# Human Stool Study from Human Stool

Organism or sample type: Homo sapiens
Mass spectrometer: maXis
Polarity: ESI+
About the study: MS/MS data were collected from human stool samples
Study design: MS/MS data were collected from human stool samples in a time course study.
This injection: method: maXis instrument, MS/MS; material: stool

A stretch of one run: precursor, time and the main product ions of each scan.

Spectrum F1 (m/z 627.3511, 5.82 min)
| mass | Rel. Int. |
| :-: | :-: |
| 180.1047 | 100 |
| 377.1795 | 93 |
| 303.1751 | 72 |
| 502.2667 | 55 |
| 468.2620 | 49 |
| 466.2435 | 38 |
| 484.2554 | 38 |
| 166.0882 | 31 |
| 168.1029 | 30 |
| 485.2553 | 27 |
| 301.1666 | 24 |
| 202.0909 | 22 |
| 343.1704 | 21 |
| 469.2591 | 20 |
| 359.1708 | 20 |
| 182.1218 | 19 |
| 609.3383 | 19 |
| 335.1627 | 18 |
| 503.2706 | 17 |
| 482.2276 | 17 |
| 363.1612 | 17 |
| 305.1910 | 17 |
| 329.1883 | 16 |
| 593.3517 | 16 |
| 306.1345 | 16 |
| 184.1008 | 15 |
| 287.1378 | 15 |
| 331.1703 | 15 |
| 138.0937 | 14 |
| 299.1454 | 14 |
| 424.2412 | 14 |
| 250.1184 | 14 |
| 593.3435 | 14 |
| 194.1229 | 14 |
| 347.1700 | 14 |
| 329.1571 | 13 |

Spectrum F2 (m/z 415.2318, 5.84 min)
| mass | Rel. Int. |
| :-: | :-: |
| 168.1056 | 100 |
| 123.0471 | 40 |
| 108.0827 | 29 |
| 166.0892 | 26 |
| 169.1082 | 19 |
| 150.0953 | 15 |
| 180.1059 | 13 |
| 233.1678 | 12 |
| 126.0927 | 12 |
| 293.1953 | 12 |
| 290.1425 | 10 |
| 124.0506 | 9 |
| 232.1017 | 7 |
| 275.1793 | 7 |
| 137.0656 | 6 |
| 288.1357 | 6 |
| 187.1073 | 6 |
| 291.1493 | 6 |
| 124.0779 | 6 |
| 270.0950 | 6 |
| 167.9612 | 5 |
| 276.1854 | 5 |
| 146.0649 | 5 |
| 235.1601 | 5 |
| 167.0926 | 5 |
| 413.1769 | 5 |
| 323.1093 | 5 |
| 170.0714 | 5 |
| 183.1248 | 5 |
| 131.0900 | 5 |
| 147.1218 | 5 |
| 168.0668 | 5 |
| 255.1163 | 5 |
| 135.1037 | 5 |
| 215.1482 | 5 |
| 231.1361 | 5 |

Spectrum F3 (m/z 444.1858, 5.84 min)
| mass | Rel. Int. |
| :-: | :-: |
| 309.0917 | 100 |
| 428.3269 | 54 |
| 291.0827 | 39 |
| 426.1774 | 22 |
| 281.1015 | 22 |
| 327.1012 | 20 |
| 168.1032 | 18 |
| 310.0966 | 17 |
| 180.1044 | 17 |
| 237.0711 | 15 |
| 227.0907 | 15 |
| 381.1709 | 14 |
| 299.1067 | 14 |
| 285.1752 | 13 |
| 263.0873 | 13 |
| 444.1887 | 13 |
| 130.0666 | 12 |
| 301.1670 | 12 |
| 256.0763 | 11 |
| 292.0831 | 11 |
| 328.1131 | 11 |
| 346.1784 | 11 |
| 144.0673 | 11 |
| 429.3332 | 10 |
| 283.1437 | 10 |
| 128.0736 | 10 |
| 225.0717 | 10 |
| 378.1860 | 10 |
| 131.0911 | 10 |
| 166.1245 | 10 |
| 108.0866 | 10 |
| 265.0623 | 10 |
| 216.1191 | 9 |
| 110.0721 | 9 |
| 315.1774 | 9 |
| 398.1794 | 9 |

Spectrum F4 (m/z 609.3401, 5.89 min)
| mass | Rel. Int. |
| :-: | :-: |
| 180.1053 | 100 |
| 303.1760 | 41 |
| 181.1075 | 14 |
| 304.1794 | 9 |
| 124.0780 | 7 |
| 484.2874 | 6 |
| 484.2565 | 6 |
| 317.1543 | 4 |
| 182.0839 | 4 |
| 287.1447 | 3 |
| 359.2016 | 3 |
| 164.0715 | 2 |
| 305.1817 | 2 |
| 485.2896 | 2 |
| 486.2668 | 2 |
| 347.1664 | 2 |
| 485.2520 | 2 |
| 301.1589 | 2 |
| 168.1050 | 1 |
| 361.1834 | 1 |
| 138.0933 | 1 |
| 166.0894 | 1 |
| 318.1581 | 1 |
| 182.1113 | 1 |
| 303.2290 | 1 |
| 344.1757 | 1 |

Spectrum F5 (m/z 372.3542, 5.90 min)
| mass | Rel. Int. |
| :-: | :-: |
| 372.3532 | 100 |
| 147.1189 | 20 |
| 216.1982 | 18 |
| 180.1047 | 14 |
| 159.1193 | 14 |
| 137.0651 | 11 |
| 202.2132 | 10 |
| 213.1669 | 10 |
| 199.1522 | 9 |
| 133.1019 | 9 |
| 201.1674 | 9 |
| 143.0836 | 9 |
| 160.0787 | 8 |
| 149.0955 | 8 |
| 145.0996 | 8 |
| 355.2695 | 8 |
| 201.2004 | 7 |
| 202.0832 | 7 |
| 176.0716 | 7 |
| 173.1334 | 7 |
| 189.0922 | 7 |
| 198.1888 | 7 |
| 163.1127 | 7 |
| 331.1685 | 7 |
| 354.1436 | 6 |
| 106.0755 | 6 |
| 353.2501 | 6 |
| 240.0746 | 6 |
| 131.0900 | 6 |
| 166.0906 | 6 |
| 283.0829 | 6 |
| 251.1710 | 6 |
| 168.1045 | 6 |
| 199.1230 | 6 |
| 211.1509 | 6 |
| 183.1127 | 6 |

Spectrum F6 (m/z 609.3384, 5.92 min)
| mass | Rel. Int. |
| :-: | :-: |
| 180.1046 | 100 |
| 303.1752 | 47 |
| 304.1772 | 11 |
| 181.1079 | 11 |
| 124.0781 | 6 |
| 317.1541 | 5 |
| 484.2533 | 5 |
| 164.0727 | 3 |
| 182.0842 | 3 |
| 287.1460 | 3 |
| 305.1847 | 2 |
| 182.1092 | 2 |
| 120.0827 | 2 |
| 347.1702 | 2 |
| 126.0918 | 2 |
| 138.0928 | 2 |
| 485.2561 | 2 |
| 607.3107 | 1 |
| 359.2004 | 1 |
| 319.1708 | 1 |
| 361.1790 | 1 |
| 468.2570 | 1 |
| 482.2404 | 1 |
| 318.1603 | 1 |
| 301.1592 | 1 |
| 136.0764 | 1 |
| 179.1011 | 1 |
| 162.0915 | 1 |

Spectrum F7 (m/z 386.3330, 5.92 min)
| mass | Rel. Int. |
| :-: | :-: |
| 386.3323 | 100 |
| 216.1989 | 19 |
| 260.1372 | 7 |
| 168.1091 | 5 |
| 198.1893 | 5 |
| 217.2011 | 5 |
| 159.1189 | 4 |
| 131.0884 | 4 |
| 214.1824 | 3 |
| 255.1177 | 3 |
| 153.1357 | 3 |
| 147.0990 | 3 |
| 180.1020 | 3 |
| 218.1231 | 3 |
| 107.0889 | 3 |
| 190.0580 | 3 |
| 143.0890 | 3 |
| 111.0424 | 2 |
| 185.1364 | 2 |
| 199.0841 | 2 |
| 119.0912 | 2 |
| 194.1198 | 2 |
| 225.1637 | 2 |
| 287.2024 | 2 |
| 265.1391 | 2 |
| 275.1995 | 2 |
| 152.0827 | 2 |
| 198.0751 | 2 |
| 115.0530 | 2 |
| 189.0975 | 2 |
| 121.0658 | 2 |
| 243.1773 | 2 |
| 324.1481 | 2 |
| 191.1214 | 2 |
| 161.1380 | 2 |
| 215.1062 | 2 |

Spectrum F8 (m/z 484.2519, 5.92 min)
| mass | Rel. Int. |
| :-: | :-: |
| 359.1653 | 100 |
| 331.1708 | 56 |
| 180.1053 | 32 |
| 360.1672 | 24 |
| 271.1479 | 15 |
| 361.1726 | 14 |
| 152.0720 | 13 |
| 345.1844 | 11 |
| 341.1549 | 11 |
| 303.1765 | 9 |
| 166.0883 | 9 |
| 181.1086 | 8 |
| 168.1049 | 8 |
| 299.1425 | 8 |
| 313.1603 | 8 |
| 194.0849 | 7 |
| 145.1029 | 7 |
| 196.1028 | 6 |
| 109.0676 | 6 |
| 159.1179 | 6 |
| 126.0942 | 6 |
| 332.1711 | 6 |
| 295.1783 | 5 |
| 317.1809 | 5 |
| 391.2323 | 5 |
| 272.1534 | 5 |
| 108.0808 | 5 |
| 147.0827 | 5 |
| 223.1004 | 5 |
| 110.0605 | 5 |
| 258.1422 | 5 |
| 224.1557 | 5 |
| 173.0982 | 5 |
| 173.0753 | 4 |
| 195.0729 | 4 |
| 229.1232 | 4 |

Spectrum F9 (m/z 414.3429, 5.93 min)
| mass | Rel. Int. |
| :-: | :-: |
| 414.3401 | 100 |
| 180.1047 | 77 |
| 168.1030 | 75 |
| 290.1378 | 52 |
| 137.0617 | 47 |
| 288.1239 | 42 |
| 166.0865 | 36 |
| 139.0502 | 33 |
| 109.1018 | 30 |
| 107.0501 | 30 |
| 186.1067 | 30 |
| 150.0928 | 30 |
| 131.0891 | 29 |
| 163.1189 | 28 |
| 224.1189 | 28 |
| 229.1484 | 27 |
| 141.0752 | 27 |
| 147.1167 | 27 |
| 149.1317 | 27 |
| 112.0785 | 26 |
| 129.0709 | 26 |
| 169.1069 | 26 |
| 173.0973 | 26 |
| 366.1473 | 26 |
| 364.1331 | 25 |
| 155.0845 | 25 |
| 181.1112 | 24 |
| 288.1654 | 24 |
| 227.1224 | 23 |
| 159.0783 | 23 |
| 239.1319 | 23 |
| 189.1353 | 23 |
| 350.1669 | 22 |
| 153.0569 | 22 |
| 164.0749 | 21 |
| 135.1186 | 21 |

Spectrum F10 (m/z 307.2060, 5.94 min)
| mass | Rel. Int. |
| :-: | :-: |
| 182.1194 | 100 |
| 122.0983 | 77 |
| 180.1035 | 38 |
| 247.1837 | 22 |
| 183.1228 | 16 |
| 123.1021 | 15 |
| 164.1086 | 13 |
| 136.0770 | 12 |
| 138.0935 | 12 |
| 108.0827 | 9 |
| 136.1154 | 8 |
| 126.0933 | 8 |
| 164.0741 | 7 |
| 181.1051 | 7 |
| 122.0616 | 5 |
| 119.0873 | 5 |
| 105.0725 | 4 |
| 248.1933 | 4 |
| 121.0946 | 4 |
| 134.0963 | 4 |
| 120.0831 | 4 |
| 139.0954 | 3 |
| 137.1101 | 3 |
| 162.0907 | 3 |
| 124.0756 | 3 |
| 109.0921 | 3 |
| 109.0676 | 3 |
| 263.0642 | 3 |
| 152.1139 | 3 |
| 147.0823 | 3 |
| 148.0751 | 3 |
| 110.1006 | 2 |
| 117.0728 | 2 |
| 165.1078 | 2 |
| 201.1268 | 2 |
| 269.1676 | 2 |

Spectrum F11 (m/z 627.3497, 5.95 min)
| mass | Rel. Int. |
| :-: | :-: |
| 291.1752 | 100 |
| 180.1048 | 96 |
| 168.1029 | 88 |
| 275.1778 | 55 |
| 293.1881 | 55 |
| 377.1771 | 50 |
| 150.0945 | 49 |
| 466.2404 | 37 |
| 273.1632 | 37 |
| 484.2500 | 33 |
| 503.2530 | 29 |
| 502.2679 | 29 |
| 166.0874 | 29 |
| 329.1521 | 28 |
| 292.1801 | 25 |
| 593.3452 | 24 |
| 329.1891 | 22 |
| 303.1758 | 21 |
| 108.0839 | 20 |
| 301.1632 | 20 |
| 296.1931 | 19 |
| 485.2646 | 19 |
| 335.1752 | 18 |
| 126.0937 | 17 |
| 319.1743 | 17 |
| 467.2359 | 17 |
| 148.0788 | 17 |
| 311.1570 | 17 |
| 164.0707 | 16 |
| 591.3229 | 16 |
| 344.1835 | 16 |
| 167.0922 | 15 |
| 233.1656 | 15 |
| 360.1716 | 15 |
| 419.1676 | 15 |
| 287.1076 | 15 |

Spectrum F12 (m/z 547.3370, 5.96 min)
| mass | Rel. Int. |
| :-: | :-: |
| 300.1870 | 100 |
| 299.1794 | 96 |
| 425.2731 | 20 |
| 301.1913 | 17 |
| 424.2644 | 14 |
| 426.2771 | 9 |
| 423.2559 | 8 |
| 547.3361 | 8 |
| 180.1037 | 7 |
| 422.2502 | 6 |
| 298.1711 | 4 |
| 227.1612 | 4 |
| 285.1598 | 3 |
| 168.1043 | 3 |
| 297.1668 | 2 |
| 545.3454 | 2 |
| 166.0884 | 2 |
| 272.1590 | 2 |
| 226.1409 | 2 |
| 241.1701 | 2 |
| 352.2472 | 2 |
| 283.1565 | 2 |
| 271.1460 | 1 |
| 531.3322 | 1 |
| 407.2318 | 1 |
| 133.0683 | 1 |
| 222.1247 | 1 |
| 225.1436 | 1 |
| 366.2601 | 1 |
| 167.0788 | 1 |
| 289.1525 | 1 |
| 407.2464 | 1 |
| 420.2079 | 1 |
| 259.1230 | 1 |
| 194.1210 | 1 |
| 410.2634 | 1 |
